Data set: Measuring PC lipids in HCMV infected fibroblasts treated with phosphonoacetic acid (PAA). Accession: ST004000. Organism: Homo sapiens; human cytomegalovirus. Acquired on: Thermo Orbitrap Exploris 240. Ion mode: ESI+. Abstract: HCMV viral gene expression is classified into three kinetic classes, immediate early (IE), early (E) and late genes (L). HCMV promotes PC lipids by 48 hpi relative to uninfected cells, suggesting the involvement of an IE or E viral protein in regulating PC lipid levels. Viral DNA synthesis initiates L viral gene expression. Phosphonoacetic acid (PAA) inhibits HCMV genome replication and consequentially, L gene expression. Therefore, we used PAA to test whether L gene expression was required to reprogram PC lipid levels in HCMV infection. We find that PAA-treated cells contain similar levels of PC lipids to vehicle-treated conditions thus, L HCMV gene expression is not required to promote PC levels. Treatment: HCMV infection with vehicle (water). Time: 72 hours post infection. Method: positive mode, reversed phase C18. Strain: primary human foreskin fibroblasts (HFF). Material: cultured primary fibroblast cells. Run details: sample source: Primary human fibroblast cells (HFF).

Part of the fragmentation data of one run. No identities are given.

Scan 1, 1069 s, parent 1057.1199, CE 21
111.873:999 116.802:879 152.443:905 182.494:836 194.191:921 195.354:909 218.620:991

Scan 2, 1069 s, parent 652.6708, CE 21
88.112:999 113.100:67 217.136:76 229.140:69 495.798:79 542.713:71 625.033:83 652.671:295

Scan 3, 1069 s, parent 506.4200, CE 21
62.908:700 64.978:695 102.048:733 116.021:666 116.107:999

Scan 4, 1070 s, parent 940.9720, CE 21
98.514:999 113.795:799 153.269:761 374.811:772 484.242:821 699.019:807

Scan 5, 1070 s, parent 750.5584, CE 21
88.112:999 750.558:582

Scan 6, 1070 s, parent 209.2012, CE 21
149.023:39 167.034:6 209.201:999

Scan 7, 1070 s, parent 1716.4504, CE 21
171.563:630 187.160:611 216.908:603 223.043:647 269.094:634 289.074:677 643.384:761 916.830:718 942.070:747 972.193:700 1309.292:666 1321.991:999 1454.931:704

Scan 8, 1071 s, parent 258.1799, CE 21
126.084:26 196.005:88 201.837:26 220.855:24 250.803:26 258.179:999

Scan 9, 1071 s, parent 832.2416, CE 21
170.154:67 170.191:85 187.946:52 221.085:64 225.043:65 238.230:52 239.238:55 281.052:77 299.062:170 351.227:57 355.070:499 429.089:92 784.186:53 832.238:999

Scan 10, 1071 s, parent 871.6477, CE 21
119.050:122 193.773:110 209.201:999 311.665:106 598.423:101 703.914:108 869.005:105

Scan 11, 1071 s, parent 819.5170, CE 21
103.995:323 108.117:390 156.175:999 271.320:371 399.369:385 535.081:452 551.159:335

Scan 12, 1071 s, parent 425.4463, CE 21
55.579:891 71.522:829 78.706:924 144.245:999 226.456:819 243.454:768 348.583:870 408.399:766

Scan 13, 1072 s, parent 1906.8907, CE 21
153.448:722 167.146:992 191.840:769 221.641:717 226.498:688 328.387:747 338.605:939 1026.611:999 1784.996:835 1831.745:898 1882.576:795

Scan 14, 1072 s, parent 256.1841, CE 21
88.076:5 125.107:6 194.009:42 256.184:999

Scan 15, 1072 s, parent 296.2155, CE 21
125.107:197 207.186:420 296.216:999

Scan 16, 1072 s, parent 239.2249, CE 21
81.095:59 102.128:999 172.154:55 177.815:52 190.156:53

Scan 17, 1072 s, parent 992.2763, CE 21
110.982:750 163.207:815 163.805:836 318.036:999 357.349:883

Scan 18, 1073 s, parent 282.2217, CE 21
62.946:32 62.984:35 75.927:33 282.222:999

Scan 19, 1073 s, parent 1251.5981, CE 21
135.978:783 227.220:808 275.044:805 347.299:999 679.739:741 691.771:933 797.330:770 922.469:895 1154.515:798

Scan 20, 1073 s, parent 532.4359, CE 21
67.074:231 142.122:999 145.004:224 257.221:219 280.017:249 307.961:231

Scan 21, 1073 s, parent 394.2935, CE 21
62.888:447 150.027:690 151.028:654 161.178:508 197.964:382 209.117:999 356.298:486

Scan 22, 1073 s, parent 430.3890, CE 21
53.063:74 60.081:192 64.977:193 71.906:71 74.088:80 123.120:75 150.058:69 158.964:999 217.879:83 430.390:114

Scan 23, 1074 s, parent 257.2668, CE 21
174.970:9 194.010:11 195.013:33 257.267:999

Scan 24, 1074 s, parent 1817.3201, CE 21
166.986:871 185.471:867 209.367:899 239.363:848 270.530:856 275.568:929 417.283:962 496.726:878 517.288:779 528.621:954 594.184:763 1518.165:919 1624.342:999

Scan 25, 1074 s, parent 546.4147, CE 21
64.977:396 126.009:317 156.138:999 298.673:282 304.234:287 316.321:370 385.726:363 398.165:313

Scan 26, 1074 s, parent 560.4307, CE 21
76.418:459 81.379:609 90.651:509 112.298:562 170.154:999 216.677:493 297.412:554

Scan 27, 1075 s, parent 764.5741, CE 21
102.128:999 764.574:366

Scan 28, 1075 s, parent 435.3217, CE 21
86.978:215 103.007:224 106.069:220 115.938:241 335.109:224 435.325:999

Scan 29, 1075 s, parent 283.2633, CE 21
51.040:53 133.086:65 135.849:52 148.158:57 150.808:51 283.263:999

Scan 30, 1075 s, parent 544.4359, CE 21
88.112:691 90.124:594 224.020:999 227.083:866 483.836:610

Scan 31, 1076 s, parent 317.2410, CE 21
68.978:81 77.977:77 92.949:94 102.128:999 203.086:504 225.856:91

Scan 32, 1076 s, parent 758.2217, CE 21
149.045:96 221.084:105 239.095:60 281.051:178 299.062:340 341.017:100 355.069:168 359.028:160 414.810:40 415.034:160 429.089:139 503.108:130 528.032:35 758.221:999

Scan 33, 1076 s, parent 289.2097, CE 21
78.891:114 86.983:121 88.112:999 203.085:558

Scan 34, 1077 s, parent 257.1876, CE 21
50.948:9 120.020:9 141.038:8 144.137:8 194.010:11 195.012:34 196.005:10 217.131:8 257.188:999

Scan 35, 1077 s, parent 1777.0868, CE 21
242.449:760 251.008:712 363.253:675 374.036:772 448.589:780 731.524:816 731.924:788 851.138:806 993.326:724 1393.006:999 1662.187:745

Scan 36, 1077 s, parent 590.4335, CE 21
102.128:999 165.090:120 169.065:119 265.767:138 271.213:130 590.435:276

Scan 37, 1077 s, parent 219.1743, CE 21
68.014:21 84.990:25 219.174:999

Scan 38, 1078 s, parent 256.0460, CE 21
125.107:122 194.009:603 256.046:999

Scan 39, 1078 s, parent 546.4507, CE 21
108.139:368 116.032:291 133.086:322 156.139:999 229.080:280

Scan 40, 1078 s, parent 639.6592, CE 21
73.026:145 102.128:999 103.131:155 103.978:150 109.021:132 150.883:135 168.964:138 312.388:174 317.252:157 368.355:130 501.456:143 538.538:254 628.050:145 639.660:233

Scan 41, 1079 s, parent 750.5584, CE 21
88.112:999 750.558:554

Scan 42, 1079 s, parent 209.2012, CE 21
149.023:44 167.034:8 209.201:999

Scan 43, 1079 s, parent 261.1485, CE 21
64.971:703 261.147:999

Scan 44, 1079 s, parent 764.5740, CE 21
90.904:107 102.128:999 103.131:310 104.135:146 110.073:104 250.286:108 340.970:100 448.369:109 597.328:130

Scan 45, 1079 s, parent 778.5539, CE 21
85.360:163 92.642:128 116.107:999 116.143:665 175.468:141 778.550:714

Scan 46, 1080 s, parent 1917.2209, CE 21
190.180:730 195.420:801 280.401:767 432.359:803 625.042:779 699.713:774 958.073:999 1537.668:797 1672.775:871

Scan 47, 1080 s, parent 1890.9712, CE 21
196.384:804 235.069:800 240.974:819 255.788:703 576.086:859 1006.098:926 1039.732:836 1100.902:880 1550.683:999 1799.747:828

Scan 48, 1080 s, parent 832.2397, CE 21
204.155:64 221.084:172 225.044:77 239.095:154 252.774:72 254.901:65 281.051:94 299.062:260 355.070:619 359.028:106 415.035:94 429.089:183 503.110:81 832.239:999

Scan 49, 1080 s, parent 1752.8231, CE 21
256.344:999 353.227:869 549.780:889

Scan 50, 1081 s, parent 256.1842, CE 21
125.108:7 194.009:39 256.184:999

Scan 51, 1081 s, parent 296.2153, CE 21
125.107:206 207.186:415 296.215:999

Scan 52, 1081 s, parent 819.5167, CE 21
156.174:999 181.793:567 494.729:603 625.019:552 745.833:589

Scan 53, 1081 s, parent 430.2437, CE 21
59.010:99 60.045:94 60.081:340 64.978:130 98.984:175 158.964:999 193.867:118 198.019:96 360.027:119 430.244:933

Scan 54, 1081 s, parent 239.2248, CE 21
102.128:999 133.086:122 137.072:58 141.924:64 239.225:64

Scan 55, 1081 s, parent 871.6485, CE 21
209.202:999 327.680:105 459.020:94 473.413:109

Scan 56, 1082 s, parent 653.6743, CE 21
88.112:999 135.121:152 146.953:142 210.103:218 409.057:167 653.674:552

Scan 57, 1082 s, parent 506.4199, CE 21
58.975:470 102.128:647 116.107:999 140.147:527 221.181:545 260.971:530 279.965:478 386.937:447 427.659:617

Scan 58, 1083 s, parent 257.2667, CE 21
79.930:10 159.905:8 195.013:29 196.004:11 202.096:12 214.195:9 250.726:10 257.267:999

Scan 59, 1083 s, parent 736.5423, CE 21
222.145:30 265.097:29 282.048:30 551.327:73 607.393:137 663.452:149 736.542:999

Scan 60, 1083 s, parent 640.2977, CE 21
102.128:999 117.881:138 130.854:136 176.793:135 221.156:153 282.303:175 316.907:145 351.119:158 386.093:142 420.022:149 518.440:154
